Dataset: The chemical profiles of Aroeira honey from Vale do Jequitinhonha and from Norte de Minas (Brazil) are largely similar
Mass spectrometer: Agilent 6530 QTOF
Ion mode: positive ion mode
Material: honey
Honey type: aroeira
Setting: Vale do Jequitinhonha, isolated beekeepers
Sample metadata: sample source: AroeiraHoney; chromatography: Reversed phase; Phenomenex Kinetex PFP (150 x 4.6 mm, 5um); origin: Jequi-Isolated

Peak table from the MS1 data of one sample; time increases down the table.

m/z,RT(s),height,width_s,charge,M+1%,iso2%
252.061,684,1.7e3,4,-,-,-
211.064,684,1.6e3,10,-,-,-
277.096,684,1.6e3,4,-,-,-
271.087,684,1.5e3,2,-,-,-
133.100,684,1.4e3,21,-,-,-
364.116,684,1.3e3,4,-,-,-
198.129,684,1.3e3,4,-,-,-
247.047,684,1.2e3,4,-,-,-
253.104,684,1.1e3,5,-,-,-
223.092,684,1.1e3,7,-,-,-
320.117,684,1.0e3,4,-,-,-
311.143,684,9.7e2,10,-,-,-
193.015,685,3.6e3,4,-,-,-
225.015,685,3.4e3,5,-,-,-
302.995,685,3.4e3,5,-,-,-
265.037,685,3.3e3,5,-,-,-
210.967,685,3.3e3,5,-,-,-
264.053,685,3.2e3,5,-,-,-
178.997,685,3.0e3,5,-,-,-
217.034,685,3.0e3,4,-,-,-
385.080,685,2.9e3,5,-,-,-
377.085,685,2.9e3,3,-,-,-
221.065,685,2.8e3,5,-,-,-
439.056,685,2.8e3,3,-,-,-
177.992,685,2.6e3,5,-,-,-
420.199,685,2.4e3,8,1,44,-
389.121,685,2.4e3,4,-,-,-
191.000,685,2.3e3,4,-,-,-
575.088,685,2.1e3,4,-,-,-
194.995,685,2.0e3,4,-,-,-
365.107,685,1.8e3,20,-,-,-
375.076,685,1.7e3,5,-,-,-
213.040,685,1.7e3,5,-,-,-
423.076,685,1.6e3,3,-,-,-
147.982,685,1.6e3,5,-,-,-
575.161,685,1.6e3,2,-,-,-
189.045,685,1.5e3,5,-,-,-
250.076,685,1.5e3,5,-,-,-
451.020,685,1.5e3,4,-,-,-
297.128,685,1.5e3,3,-,-,-
223.025,685,1.3e3,6,-,-,-
127.977,685,1.3e3,4,-,-,-
399.077,685,1.3e3,5,-,-,-
581.111,685,1.2e3,4,-,-,-
226.017,685,1.2e3,3,-,-,-
202.009,685,1.2e3,4,-,-,-
337.119,685,1.1e3,9,-,-,-
186.149,685,1.1e3,15,-,-,-
576.167,685,1.0e3,2,-,-,-
233.071,685,1.0e3,5,-,-,-
170.995,685,1.0e3,12,-,-,-
368.069,685,9.6e2,6,-,-,-
231.067,685,4.2e3,6,-,-,-
333.152,685,3.5e3,5,-,-,-
232.064,685,2.9e3,4,-,-,-
255.118,685,2.6e3,7,-,-,-
375.073,685,2.1e3,4,-,-,-
227.012,685,2.1e3,5,-,-,-
521.163,685,2.0e3,3,-,-,-
190.998,685,1.9e3,4,-,-,-
107.047,685,1.7e3,6,-,-,-
455.031,685,1.6e3,4,-,-,-
161.026,685,1.6e3,4,-,-,-
223.060,685,1.4e3,4,-,-,-
378.088,685,1.4e3,3,-,-,-
240.992,685,1.3e3,6,-,-,-
295.113,685,1.3e3,3,-,-,-
273.003,685,1.3e3,4,-,-,-
273.094,685,1.3e3,4,-,-,-
425.171,685,1.2e3,5,-,-,-
351.141,685,1.1e3,3,-,-,-
106.039,685,1.1e3,4,-,-,-
398.118,685,1.1e3,3,-,-,-
325.153,685,1.0e3,5,-,-,-
278.061,685,1.0e3,4,-,-,-
403.122,685,9.9e2,2,-,-,-
137.056,685,9.9e2,5,-,-,-
367.139,686,2.4e3,6,-,-,-
369.062,686,2.0e3,9,-,-,-
174.089,686,1.8e3,8,-,-,-
254.112,686,1.6e3,4,-,-,-
245.073,686,1.6e3,10,-,-,-
194.120,686,1.5e3,5,-,-,-
336.103,686,1.3e3,5,-,-,-
384.192,686,1.2e3,9,-,-,-
488.266,686,1.2e3,4,-,-,-
341.267,686,1.1e3,31,-,-,-
123.043,686,1.1e3,4,-,-,-
409.144,686,1.0e3,5,-,-,-
193.048,686,1.0e3,7,-,-,-
349.178,686,1.0e3,5,-,-,-
367.065,686,3.6e3,27,-,-,-
391.206,686,2.0e3,4,-,-,-
350.097,686,1.5e3,5,-,-,-
165.053,686,1.1e3,7,-,-,-
493.224,687,4.5e3,4,1,27,-
441.297,687,2.2e3,11,-,-,-
135.041,687,1.7e3,8,-,-,-
450.208,687,1.3e3,12,-,-,-
425.211,687,1.2e3,28,-,-,-
